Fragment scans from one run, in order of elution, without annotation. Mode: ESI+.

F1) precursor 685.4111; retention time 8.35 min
mz <- c(113.0636, 223.0177, 250.0083, 267.0023, 277.0755, 289.1936, 294.2079, 295.0020, 296.0136, 313.0167, 323.2768, 351.0763, 369.0829, 425.1486, 481.2160, 553.2649, 611.3184, 682.4435)
intensity <- c(169, 297, 189, 241, 169, 183, 183, 999, 225, 286, 169, 197, 258, 361, 175, 333, 191, 180)

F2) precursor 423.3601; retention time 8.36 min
mz <- c(95.0866, 109.1042, 125.0610, 162.9635, 163.1597, 171.1182, 173.1281, 191.1820, 193.0343, 203.1842, 205.1962, 217.1671, 259.2506, 293.0967, 329.2868, 404.3652, 407.3374, 421.3560)
intensity <- c(403, 403, 391, 391, 409, 490, 490, 999, 403, 534, 956, 577, 409, 465, 428, 484, 471, 478)

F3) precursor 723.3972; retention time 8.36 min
mz <- c(221.0705, 241.1801, 245.1082, 329.1771, 331.2182, 415.3644, 443.0570, 521.2302, 555.1780, 593.2643, 621.3181, 667.2942, 720.5197, 721.3617, 721.4395, 721.4854, 721.5879, 723.3938)
intensity <- c(101, 100, 95, 94, 94, 127, 108, 121, 105, 92, 113, 131, 224, 129, 98, 153, 117, 999)

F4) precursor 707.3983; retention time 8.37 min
mz <- c(117.0907, 175.1328, 183.1118, 231.1409, 233.1717, 255.1110, 277.2005, 291.2123, 293.1966, 349.2519, 365.1307, 425.2508, 425.2858, 438.2552, 705.4186, 705.4868, 705.5276, 707.3961)
intensity <- c(751, 904, 204, 182, 426, 204, 185, 344, 426, 270, 301, 198, 193, 201, 227, 296, 275, 999)

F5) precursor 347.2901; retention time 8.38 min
mz <- c(95.0844, 97.0974, 139.1472, 168.0378, 201.1397, 289.2767, 345.1422, 347.2906)
intensity <- c(119, 77, 40, 121, 81, 48, 75, 999)

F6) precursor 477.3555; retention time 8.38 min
mz <- c(123.1188, 137.1208, 139.0821, 152.1139, 169.1275, 173.1376, 179.1760, 187.1502, 194.1559, 268.1315, 272.1586, 377.2869, 428.3510, 439.8775, 461.3061, 475.3136, 475.3807, 477.3621)
intensity <- c(132, 140, 285, 114, 103, 103, 109, 107, 151, 126, 140, 114, 101, 97, 116, 175, 147, 999)

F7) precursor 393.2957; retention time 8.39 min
mz <- c(105.0689, 111.0804, 113.1314, 121.0077, 149.0208, 150.0271, 157.0972, 167.0322, 168.0373, 173.1336, 198.1447, 221.2285, 222.0221, 279.1588, 281.1822, 295.8646, 391.3085, 393.2946)
intensity <- c(13, 17, 49, 14, 297, 63, 13, 109, 18, 16, 17, 15, 15, 37, 21, 13, 16, 999)

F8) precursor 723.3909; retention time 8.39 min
mz <- c(115.0784, 117.0836, 162.1069, 249.1818, 270.7201, 271.1572, 305.1727, 337.0988, 389.2749, 410.3524, 413.2771, 487.3095, 509.3660, 720.4273, 721.4330, 721.5109, 721.5350, 723.3874)
intensity <- c(131, 135, 135, 139, 129, 143, 129, 999, 137, 131, 184, 131, 131, 161, 311, 155, 151, 612)

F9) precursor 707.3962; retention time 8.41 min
mz <- c(115.0773, 117.0867, 175.1288, 233.1740, 234.1723, 291.2165, 297.0255, 315.0298, 337.1041, 365.1384, 393.3031, 651.3156, 651.3502, 657.4789, 704.4344, 704.4940, 705.4996, 707.4015)
intensity <- c(56, 92, 72, 118, 38, 49, 54, 49, 70, 79, 46, 94, 106, 43, 40, 39, 60, 999)

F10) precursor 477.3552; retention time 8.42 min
mz <- c(95.0439, 143.1107, 177.1313, 183.1044, 184.0310, 199.1798, 207.1822, 221.1188, 419.2578, 437.3087, 457.3043, 459.3774, 474.3257, 475.3045, 475.3388, 475.3873, 475.4526, 477.3552)
intensity <- c(208, 281, 212, 285, 216, 200, 184, 232, 228, 167, 184, 212, 188, 261, 196, 477, 196, 999)

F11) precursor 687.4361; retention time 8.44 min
mz <- c(179.0284, 205.0095, 223.0205, 225.0392, 249.0005, 251.0201, 267.0146, 295.0089, 297.0239, 298.0249, 313.0203, 315.0328, 371.0994, 427.1562, 481.2070, 483.1832, 483.2251, 613.3555)
intensity <- c(309, 204, 264, 404, 256, 465, 253, 203, 999, 230, 207, 827, 391, 736, 197, 230, 719, 552)

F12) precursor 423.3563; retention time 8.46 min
mz <- c(167.1042, 171.1091, 173.1277, 180.9900, 186.1424, 193.1990, 201.0880, 237.0389, 255.2080, 271.2202, 293.1302, 311.2712, 313.2421, 327.2604, 403.2404, 421.2661, 421.3503, 423.3565)
intensity <- c(242, 209, 194, 515, 198, 220, 235, 212, 250, 198, 291, 220, 369, 429, 198, 317, 317, 999)

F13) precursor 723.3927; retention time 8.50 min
mz <- c(421.2007, 465.1879, 466.1966, 481.1233, 499.1458, 521.2536, 537.1956, 538.2096, 555.2000, 611.2626, 612.2735, 667.1918, 667.3288, 668.3339, 669.3354, 720.4589, 721.5152, 723.3887)
intensity <- c(26, 32, 20, 20, 23, 20, 30, 20, 87, 75, 28, 20, 114, 37, 29, 22, 24, 999)

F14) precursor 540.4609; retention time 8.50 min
mz <- c(138.0886, 153.1288, 155.0714, 157.1071, 174.1113, 175.1070, 196.1897, 222.2203, 223.1662, 227.1165, 237.1365, 239.1557, 279.2066, 326.2950, 357.0746, 522.4480, 538.5092, 540.4619)
intensity <- c(140, 63, 71, 71, 132, 91, 80, 97, 63, 126, 71, 76, 71, 74, 81, 139, 81, 999)

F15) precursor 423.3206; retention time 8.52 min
mz <- c(82.9896, 133.1040, 175.1508, 180.9890, 185.1109, 207.1727, 265.2430, 269.2280, 277.2507, 293.1198, 311.0691, 311.1255, 327.2645, 349.3010, 366.3392, 407.3516, 421.3802, 423.3162)
intensity <- c(134, 148, 184, 344, 158, 144, 172, 122, 127, 212, 155, 205, 127, 125, 120, 224, 139, 999)

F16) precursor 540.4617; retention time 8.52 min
mz <- c(126.0902, 138.0838, 150.0896, 156.0972, 187.1276, 196.1042, 198.1623, 221.1201, 221.1906, 224.1837, 299.2816, 321.2801, 383.3346, 392.2008, 493.4857, 522.4681, 538.4080, 540.4645)
intensity <- c(91, 102, 82, 113, 101, 84, 90, 76, 98, 93, 77, 85, 108, 96, 84, 115, 91, 999)

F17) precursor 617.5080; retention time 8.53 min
mz <- c(149.1098, 247.1405, 249.1804, 283.1783, 293.1452, 319.2249, 321.1806, 335.1923, 335.2073, 409.3315, 427.3235, 427.3492, 428.1388, 491.3885, 597.4524, 600.3669, 615.4673, 617.5120)
intensity <- c(194, 126, 124, 154, 124, 181, 147, 179, 196, 183, 198, 252, 151, 126, 151, 147, 620, 999)

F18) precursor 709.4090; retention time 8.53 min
mz <- c(101.0974, 171.0836, 205.1650, 233.2321, 251.1807, 262.2618, 269.2104, 357.1184, 365.0895, 365.1271, 366.1447, 408.2693, 549.4043, 571.4583, 593.4629, 707.4330, 707.5298, 709.4130)
intensity <- c(134, 126, 136, 121, 187, 140, 168, 128, 136, 449, 168, 158, 151, 217, 121, 132, 143, 999)

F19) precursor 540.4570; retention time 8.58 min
mz <- c(97.1057, 109.0656, 138.0971, 154.0831, 183.0910, 209.0784, 224.1649, 225.1239, 225.1872, 252.1986, 263.0890, 299.3164, 303.8029, 369.3373, 420.3466, 522.4481, 537.4385, 538.4539)
intensity <- c(623, 599, 588, 776, 976, 623, 623, 588, 588, 835, 588, 623, 705, 611, 846, 999, 682, 599)

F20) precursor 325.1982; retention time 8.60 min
mz <- c(95.0730, 101.8494, 139.1175, 151.1732, 192.1710, 211.2023, 309.2156, 323.1804, 323.2762, 323.3086, 325.1943)
intensity <- c(117, 32, 66, 46, 32, 87, 30, 55, 43, 115, 999)

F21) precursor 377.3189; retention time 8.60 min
mz <- c(109.0737, 125.1256, 171.0647, 197.0885, 213.1614, 233.1294, 237.1597, 253.1818, 263.1860, 268.2019, 285.0597, 293.2149, 307.2241, 325.1756, 358.3476, 359.3602)
intensity <- c(455, 999, 266, 430, 556, 430, 253, 278, 405, 619, 228, 582, 506, 645, 632, 594)

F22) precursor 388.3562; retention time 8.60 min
mz <- c(105.0734, 122.0926, 134.1026, 169.1009, 176.0645, 190.0461, 225.0883, 270.2129, 360.3338, 388.3522)
intensity <- c(209, 94, 146, 168, 88, 162, 91, 140, 74, 999)

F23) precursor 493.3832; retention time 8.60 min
mz <- c(99.0431, 105.0686, 109.1026, 161.0957, 177.1137, 181.1235, 189.0655, 193.1255, 207.0525, 209.1196, 211.1159, 233.2225, 278.2173, 311.3291, 451.3499, 469.3533, 491.3627, 493.3828)
intensity <- c(257, 254, 180, 383, 182, 138, 147, 281, 161, 165, 174, 168, 174, 138, 999, 266, 473, 452)

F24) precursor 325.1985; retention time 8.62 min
mz <- c(123.1151, 177.1616, 208.1436, 243.2062, 244.1459, 245.1742, 266.7411, 283.2451, 307.2560, 309.2036, 323.1824, 325.1989)
intensity <- c(87, 81, 103, 89, 36, 93, 28, 91, 77, 105, 126, 999)

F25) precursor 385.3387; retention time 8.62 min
mz <- c(108.0871, 109.0900, 201.1109, 210.1356, 223.2130, 365.2428, 367.3204, 367.3743, 368.8043, 383.2332, 383.3149)
intensity <- c(409, 999, 530, 727, 666, 833, 696, 378, 333, 439, 454)

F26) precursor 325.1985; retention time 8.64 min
mz <- c(99.0459, 189.1589, 198.1190, 200.0823, 211.0695, 211.2008, 214.1517, 279.0092, 285.0653, 307.2641, 323.1358, 323.3354)
intensity <- c(731, 717, 802, 549, 788, 464, 703, 999, 633, 703, 717, 478)

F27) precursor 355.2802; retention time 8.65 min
mz <- c(95.0917, 139.1078, 157.1188, 243.1960, 267.2437, 335.2594, 339.1952, 353.0437, 353.2615, 353.2953, 355.2835)
intensity <- c(85, 108, 56, 56, 90, 47, 68, 59, 34, 112, 999)

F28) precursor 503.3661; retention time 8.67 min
mz <- c(170.1162, 175.1118, 219.0987, 221.1171, 226.1813, 239.2027, 251.1872, 281.2489, 300.2676, 303.2297, 304.2375, 335.2590, 353.7354, 440.9547, 461.3778, 482.3456, 501.3351, 501.3904)
intensity <- c(379, 341, 759, 480, 266, 253, 360, 247, 253, 303, 411, 240, 234, 512, 247, 405, 360, 999)

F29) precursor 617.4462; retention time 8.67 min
mz <- c(111.0919, 169.1654, 171.1140, 205.1216, 236.2378, 243.9449, 297.2503, 301.2287, 323.2866, 333.2847, 351.1922, 354.2263, 411.2672, 433.3705, 599.4594, 614.4205, 615.4169, 615.4483)
intensity <- c(514, 398, 398, 441, 470, 586, 398, 478, 398, 521, 500, 405, 485, 405, 463, 398, 767, 999)

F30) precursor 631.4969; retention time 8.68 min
mz <- c(123.0836, 164.1104, 203.1330, 305.1747, 327.2221, 334.2461, 337.2676, 349.1737, 349.2025, 351.2534, 353.2724, 381.3652, 403.1889, 615.4794, 628.4568, 629.3636, 629.5062, 631.4993)
intensity <- c(420, 415, 353, 563, 348, 405, 999, 287, 292, 364, 743, 287, 364, 681, 282, 589, 400, 845)

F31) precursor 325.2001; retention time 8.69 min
mz <- c(173.0911, 217.1380, 233.0371, 269.1385, 272.0759, 323.1876, 323.2418, 323.2833, 323.3278, 325.1971)
intensity <- c(68, 113, 68, 74, 37, 78, 64, 47, 44, 999)

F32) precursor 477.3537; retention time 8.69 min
mz <- c(99.0781, 109.0581, 155.0655, 163.1179, 199.1312, 208.1533, 223.1369, 247.1361, 272.0916, 321.1995, 323.2809, 351.1830, 418.3515, 440.3045, 441.3307, 457.2909, 461.3610, 477.3567)
intensity <- c(186, 151, 192, 168, 148, 96, 102, 157, 128, 197, 139, 128, 195, 102, 139, 177, 145, 999)

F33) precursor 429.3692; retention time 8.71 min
mz <- c(95.0888, 105.0710, 109.1040, 173.0692, 173.1376, 175.0864, 175.1082, 199.1455, 231.2064, 276.1977, 288.2435, 308.1446, 312.2431, 370.3535, 409.3621, 411.3503, 427.3703, 429.3671)
intensity <- c(294, 359, 289, 280, 372, 294, 311, 267, 294, 280, 241, 250, 241, 254, 250, 359, 403, 999)

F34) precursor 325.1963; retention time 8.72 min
mz <- c(115.0900, 151.1548, 163.1551, 223.2007, 269.1297, 285.2719, 323.2553, 323.2888, 325.1946)
intensity <- c(71, 40, 59, 49, 43, 80, 46, 108, 999)

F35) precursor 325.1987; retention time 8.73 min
mz <- c(126.1289, 183.1015, 269.1287, 279.8109, 307.1178, 307.2480, 309.2044, 323.3020, 325.1944)
intensity <- c(72, 88, 72, 46, 60, 53, 71, 77, 999)

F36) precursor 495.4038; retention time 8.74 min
mz <- c(99.0868, 109.1015, 113.0617, 119.0530, 135.0798, 147.1163, 149.0614, 183.1353, 194.1268, 213.1453, 221.1468, 225.1115, 260.2143, 274.0890, 323.2899, 352.2232, 493.3610, 493.3951)
intensity <- c(208, 219, 235, 274, 317, 215, 274, 212, 368, 999, 262, 259, 239, 251, 783, 219, 439, 329)

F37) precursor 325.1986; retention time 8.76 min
mz <- c(111.1278, 137.0730, 159.1191, 322.1253, 323.2798, 325.2004)
intensity <- c(25, 71, 42, 20, 112, 999)

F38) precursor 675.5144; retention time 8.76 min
mz <- c(97.1084, 178.1587, 222.1526, 249.0927, 253.1891, 254.1820, 279.1606, 337.1105, 343.1864, 365.1520, 397.2934, 494.4250, 573.4758, 671.6415, 673.4388, 673.4919, 674.0045, 675.5103)
intensity <- c(40, 39, 40, 41, 39, 42, 45, 76, 40, 41, 41, 46, 41, 52, 53, 275, 39, 999)

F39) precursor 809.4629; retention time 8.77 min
mz <- c(115.0706, 117.0966, 207.1360, 292.1783, 295.2647, 321.0275, 337.0872, 339.1037, 403.1477, 419.1244, 447.2794, 497.3270, 498.3438, 635.3389, 751.3878, 759.4048, 807.4495, 809.4650)
intensity <- c(80, 83, 91, 66, 82, 66, 137, 82, 65, 75, 87, 251, 103, 103, 67, 70, 89, 999)

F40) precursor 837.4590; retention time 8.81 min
mz <- c(309.1282, 365.1856, 533.2659, 535.2961, 579.2645, 595.2025, 596.1920, 635.3314, 640.3484, 651.2668, 725.3259, 726.2938, 726.3410, 781.3523, 781.4026, 782.4003, 835.4671, 837.4587)
intensity <- c(28, 30, 23, 29, 29, 29, 23, 49, 33, 29, 88, 30, 31, 45, 65, 59, 67, 999)

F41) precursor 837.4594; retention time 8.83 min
mz <- c(95.0480, 157.1089, 175.1327, 183.1089, 215.1277, 260.2303, 331.2097, 447.2961, 524.3528, 653.6021, 680.4630, 707.3203, 725.3636, 780.4282, 781.3839, 835.4813, 835.5779, 837.4664)
intensity <- c(55, 54, 66, 69, 55, 51, 63, 89, 59, 51, 52, 55, 52, 54, 113, 225, 90, 999)

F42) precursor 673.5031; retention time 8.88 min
mz <- c(107.0554, 135.0811, 177.0833, 189.1353, 201.1259, 271.1939, 297.2796, 335.2162, 336.2155, 394.2494, 516.3671, 655.4413, 657.4788, 670.3871, 671.3942, 671.4195, 671.4835, 673.5036)
intensity <- c(117, 113, 113, 109, 83, 120, 115, 86, 144, 82, 90, 90, 90, 94, 94, 88, 377, 999)

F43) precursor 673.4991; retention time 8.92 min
mz <- c(155.1103, 165.0856, 177.1191, 185.0933, 218.1659, 260.1592, 282.2556, 335.2098, 336.0093, 377.3199, 378.3310, 436.3319, 617.4642, 670.4905, 670.5986, 671.4385, 671.4927, 673.5054)
intensity <- c(62, 52, 84, 64, 60, 75, 57, 64, 62, 61, 96, 54, 83, 69, 63, 122, 178, 999)

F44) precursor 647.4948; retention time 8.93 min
mz <- c(105.0726, 172.0226, 233.1558, 245.1916, 264.2724, 293.1735, 323.2993, 327.2212, 333.2989, 335.2114, 337.1021, 411.3559, 412.3683, 514.2938, 521.3793, 615.4924, 631.6332, 645.4658)
intensity <- c(122, 134, 170, 151, 343, 132, 325, 130, 124, 168, 999, 163, 254, 122, 132, 128, 136, 416)

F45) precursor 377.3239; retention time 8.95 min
mz <- c(105.0377, 107.0898, 125.0843, 157.0955, 181.1000, 183.1210, 195.1179, 197.1308, 227.1819, 238.1676, 251.1725, 252.1328, 252.1788, 253.1924, 293.2026, 293.2369, 294.2421, 377.3233)
intensity <- c(94, 107, 80, 89, 86, 117, 83, 94, 186, 89, 85, 135, 242, 114, 88, 156, 86, 999)

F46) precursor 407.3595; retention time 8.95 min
mz <- c(91.0550, 97.1034, 99.0449, 109.1038, 126.0388, 135.1091, 161.1316, 167.1057, 173.1377, 203.1788, 203.2208, 217.1863, 255.1980, 255.2114, 269.2218, 301.2911, 311.2453, 389.3333)
intensity <- c(151, 142, 142, 179, 166, 161, 170, 145, 496, 999, 182, 300, 161, 148, 218, 157, 285, 182)

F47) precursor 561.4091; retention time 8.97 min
mz <- c(81.0268, 111.0776, 165.0572, 165.0804, 172.1148, 185.1479, 243.1633, 245.2229, 252.2739, 275.0814, 277.2255, 279.2326, 280.2340, 322.3466, 323.2785, 544.5243, 559.3853, 561.4146)
intensity <- c(192, 175, 144, 155, 144, 175, 146, 187, 149, 166, 233, 436, 204, 161, 267, 190, 172, 999)

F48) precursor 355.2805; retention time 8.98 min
mz <- c(97.0990, 125.1297, 139.1529, 169.0748, 173.1345)
intensity <- c(821, 955, 710, 400, 999)

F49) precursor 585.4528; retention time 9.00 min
mz <- c(181.0686, 193.1105, 213.1689, 224.1906, 231.1183, 241.1968, 301.1442, 311.2574, 323.2763, 385.3086, 397.3494, 411.2612, 411.3596, 412.3575, 413.3716, 524.4622, 583.4213, 583.4485)
intensity <- c(71, 77, 93, 124, 92, 93, 103, 73, 96, 82, 91, 110, 999, 337, 114, 82, 89, 103)

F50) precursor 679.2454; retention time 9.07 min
mz <- c(117.0913, 165.0048, 173.1360, 213.1390, 214.1535, 224.2038, 249.1978, 323.2922, 337.1014, 365.0739, 365.1342, 366.0973, 366.1429, 541.3965, 676.4521, 676.5203, 677.4485, 677.5200)
intensity <- c(145, 108, 87, 105, 119, 90, 94, 91, 302, 176, 999, 148, 206, 88, 120, 101, 200, 266)

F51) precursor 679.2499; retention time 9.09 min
mz <- c(159.1186, 165.0666, 171.1196, 211.1458, 239.1877, 297.2148, 337.0977, 338.0668, 338.1058, 365.1345, 366.1407, 378.2631, 393.2190, 423.3717, 521.3741, 661.4739, 661.5095, 677.5016)
intensity <- c(134, 149, 145, 136, 131, 145, 754, 134, 234, 999, 197, 162, 160, 129, 131, 129, 162, 311)

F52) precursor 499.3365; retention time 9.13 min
mz <- c(99.0844, 119.0747, 125.1144, 157.1071, 163.0720, 215.0716, 244.1488, 245.2044, 253.2571, 263.1386, 283.2532, 285.2097, 295.2342, 439.4016, 457.3306, 467.4080, 479.3730, 497.3947)
intensity <- c(813, 713, 813, 999, 556, 571, 656, 713, 742, 585, 713, 656, 913, 699, 599, 656, 685, 628)

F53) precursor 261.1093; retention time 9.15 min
mz <- c(184.1408, 261.1108)
intensity <- c(90, 999)

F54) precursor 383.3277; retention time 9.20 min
mz <- c(148.0553, 153.1526, 157.0999, 159.1153, 161.1049, 162.0982, 175.1170, 217.1928, 248.2576, 277.2543, 326.0070, 338.2517, 338.3499, 339.3120, 365.3147, 380.8238, 381.2584, 381.3449)
intensity <- c(710, 999, 381, 434, 684, 512, 762, 368, 894, 539, 841, 591, 697, 841, 670, 697, 368, 473)

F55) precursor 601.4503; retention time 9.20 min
mz <- c(157.0494, 173.1346, 175.1036, 197.1008, 289.1576, 315.1566, 317.1488, 317.1708, 318.1724, 319.1841, 365.1349, 411.2735, 411.3589, 412.3338, 412.3681, 599.4542, 599.4988, 601.4503)
intensity <- c(139, 118, 133, 118, 132, 118, 452, 458, 305, 229, 254, 116, 982, 139, 271, 172, 235, 999)

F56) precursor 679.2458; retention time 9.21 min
mz <- c(103.8700, 139.1137, 174.1548, 193.0753, 214.1518, 224.1861, 239.1770, 278.2457, 337.0993, 345.1962, 350.3167, 365.1247, 366.0784, 366.1353, 411.3369, 661.4500, 676.4922, 677.5249)
intensity <- c(244, 201, 156, 199, 188, 223, 159, 172, 604, 180, 156, 999, 164, 244, 172, 162, 156, 159)

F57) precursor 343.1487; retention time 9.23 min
mz <- c(105.0314, 163.0752, 164.0555, 179.1064, 199.1352, 310.2157, 340.9814, 343.1496)
intensity <- c(156, 999, 57, 180, 123, 222, 42, 120)

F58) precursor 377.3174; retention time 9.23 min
mz <- c(111.1091, 125.1323, 149.0596, 157.0863, 173.0826, 181.0998, 185.1382, 193.1986, 195.1173, 197.1061, 213.1678, 241.1476, 267.2713, 284.2348, 293.2253, 309.2169, 357.1816, 375.3587)
intensity <- c(751, 999, 371, 657, 476, 713, 495, 476, 571, 314, 561, 514, 324, 552, 514, 732, 457, 342)

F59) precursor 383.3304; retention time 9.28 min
mz <- c(83.0878, 97.0957, 107.0840, 111.1093, 149.0954, 158.0889, 163.0840, 185.1270, 199.0258, 207.1159, 209.2276, 232.1648, 237.2609, 244.2213, 248.2197, 251.2676, 255.2117, 383.3256)
intensity <- c(69, 192, 82, 114, 66, 65, 119, 95, 74, 124, 66, 65, 90, 57, 85, 57, 62, 999)

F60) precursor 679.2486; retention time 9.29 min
mz <- c(87.0466, 97.0698, 173.1336, 233.1687, 257.1335, 277.1362, 306.1547, 337.0557, 337.0973, 338.1021, 338.1384, 353.9219, 365.0885, 365.1316, 366.1313, 424.3344, 677.5050, 677.5364)
intensity <- c(95, 107, 68, 81, 70, 81, 77, 80, 334, 146, 74, 74, 117, 999, 270, 80, 172, 219)

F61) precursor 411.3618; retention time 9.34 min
mz <- c(95.0888, 171.1032, 173.0874, 187.1122, 205.1870, 220.2160, 237.1561, 238.1613, 269.1842, 275.1390, 313.3128, 335.1466, 369.3976, 407.1637, 409.3176, 409.3478, 411.3573)
intensity <- c(97, 139, 67, 91, 102, 84, 74, 74, 60, 95, 58, 98, 79, 56, 172, 260, 999)

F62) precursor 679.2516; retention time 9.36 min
mz <- c(128.0685, 166.0892, 205.1806, 213.1507, 254.2149, 259.1693, 307.2613, 337.1010, 338.0966, 352.2085, 359.2164, 365.0796, 365.1367, 366.1350, 377.3030, 404.3911, 675.5137, 677.5104)
intensity <- c(81, 61, 60, 66, 67, 74, 101, 690, 101, 71, 68, 127, 999, 94, 84, 73, 77, 190)

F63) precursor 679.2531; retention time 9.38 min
mz <- c(119.0655, 196.0657, 271.1442, 307.2710, 337.0985, 338.1041, 339.0927, 339.1237, 365.0323, 365.1360, 366.1327, 367.1509, 397.1686, 412.3724, 525.2921, 662.5360, 675.5839, 677.5386)
intensity <- c(90, 123, 86, 165, 447, 172, 127, 83, 82, 999, 400, 89, 86, 103, 83, 82, 89, 147)

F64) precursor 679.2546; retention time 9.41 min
mz <- c(121.0989, 123.0847, 190.1293, 251.2029, 298.2193, 309.1609, 337.1060, 361.2368, 365.1385, 366.1385, 367.1392, 384.2444, 423.3712, 661.5089, 676.5089, 676.5452, 677.4142, 677.4971)
intensity <- c(85, 81, 89, 105, 81, 93, 291, 82, 999, 418, 89, 93, 102, 94, 119, 157, 81, 122)

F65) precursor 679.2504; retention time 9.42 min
mz <- c(149.0837, 194.1494, 224.1227, 231.1753, 267.1115, 337.0977, 338.0860, 361.1646, 365.0486, 365.1349, 366.1371, 391.3290, 402.3136, 641.5974, 675.5125, 676.5050, 677.4582, 677.5355)
intensity <- c(93, 75, 76, 69, 81, 404, 141, 88, 198, 999, 223, 87, 82, 79, 175, 82, 76, 322)

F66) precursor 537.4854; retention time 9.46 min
mz <- c(83.0844, 91.0555, 97.1041, 110.1047, 111.1097, 127.0783, 147.1062, 151.1139, 195.1726, 223.1579, 228.1437, 246.2129, 262.2446, 323.3057, 333.1953, 421.2199, 518.4857, 537.4794)
intensity <- c(147, 174, 239, 179, 166, 141, 144, 174, 152, 144, 149, 242, 334, 261, 185, 171, 263, 999)

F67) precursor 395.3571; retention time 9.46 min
mz <- c(81.0700, 123.1184, 140.1583, 145.0995, 157.0806, 161.1283, 175.1464, 187.1469, 189.1835, 211.0896, 261.2748, 269.2211, 294.2960, 298.2427, 377.3257, 379.2666, 393.3242, 393.4194)
intensity <- c(585, 431, 528, 999, 398, 479, 398, 317, 341, 504, 317, 349, 374, 374, 796, 585, 341, 358)

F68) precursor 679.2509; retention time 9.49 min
mz <- c(124.0927, 147.1237, 243.0921, 260.2466, 308.2603, 337.0958, 338.0997, 351.2296, 365.0707, 365.1335, 366.1332, 367.2014, 382.1334, 546.3850, 661.5745, 676.4880, 677.4849, 677.5369)
intensity <- c(81, 111, 86, 122, 107, 484, 110, 96, 150, 999, 300, 102, 102, 87, 125, 114, 202, 286)

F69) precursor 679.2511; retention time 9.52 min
mz <- c(83.0884, 101.0680, 132.0898, 205.1987, 220.1072, 228.1908, 310.2649, 323.2778, 337.1011, 338.0968, 339.2353, 365.0432, 365.1359, 366.1476, 379.2398, 389.2739, 600.5320, 677.5389)
intensity <- c(77, 85, 79, 70, 72, 75, 72, 79, 358, 177, 72, 106, 999, 454, 119, 84, 72, 186)

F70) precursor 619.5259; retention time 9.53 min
mz <- c(227.1774, 227.2011, 278.2558, 287.2832, 304.9810, 323.2789, 324.2958, 335.2552, 337.2709, 353.2647, 393.3144, 527.4951, 601.4786, 601.5240, 602.4267, 602.5272, 617.4700, 617.5074)
intensity <- c(683, 999, 295, 312, 337, 546, 350, 491, 410, 303, 350, 623, 435, 756, 303, 452, 427, 862)

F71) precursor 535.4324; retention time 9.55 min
mz <- c(135.1209, 155.0980, 159.1274, 197.1523, 206.1230, 253.1388, 253.1691, 254.1403, 262.2407, 265.2550, 279.2027, 280.2572, 323.2893, 473.4593, 488.4579, 499.3720, 518.4777, 518.5007)
intensity <- c(176, 208, 195, 160, 179, 186, 999, 147, 423, 253, 147, 202, 977, 166, 227, 173, 307, 355)

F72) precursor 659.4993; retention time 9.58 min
mz <- c(233.1675, 280.1595, 319.2178, 321.1883, 321.2498, 322.2523, 339.2786, 340.3001, 375.2555, 387.3312, 400.3752, 408.2915, 427.2507, 622.5124, 656.4589, 656.4888, 657.3849, 657.4985)
intensity <- c(118, 118, 127, 153, 108, 139, 302, 134, 205, 203, 139, 113, 163, 158, 189, 238, 262, 999)

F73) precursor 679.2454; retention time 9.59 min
mz <- c(163.1093, 227.1984, 228.2106, 337.1151, 338.0534, 338.1139, 339.2847, 347.2531, 361.2347, 365.1342, 366.1429, 379.2555, 397.3566, 425.3654, 676.5273, 676.5740, 677.4890, 677.5762)
intensity <- c(115, 38, 42, 268, 39, 67, 89, 47, 71, 999, 160, 55, 38, 42, 58, 38, 67, 70)

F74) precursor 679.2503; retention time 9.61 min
mz <- c(111.0771, 165.0816, 191.1418, 227.1965, 234.9510, 321.2870, 337.0565, 337.0994, 365.1320, 366.1264, 366.1526, 367.1423, 383.3065, 425.3394, 495.4142, 549.3492, 677.5091, 677.5513)
intensity <- c(92, 92, 73, 76, 97, 82, 157, 573, 999, 179, 166, 124, 94, 84, 94, 84, 128, 139)

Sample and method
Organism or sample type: Homo sapiens
Acquired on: maXis
Extract: 80% methanol
Material: skin swab
Clinical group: deceased
Method: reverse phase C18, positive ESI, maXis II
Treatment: decomposition of donor body outdoors
Title: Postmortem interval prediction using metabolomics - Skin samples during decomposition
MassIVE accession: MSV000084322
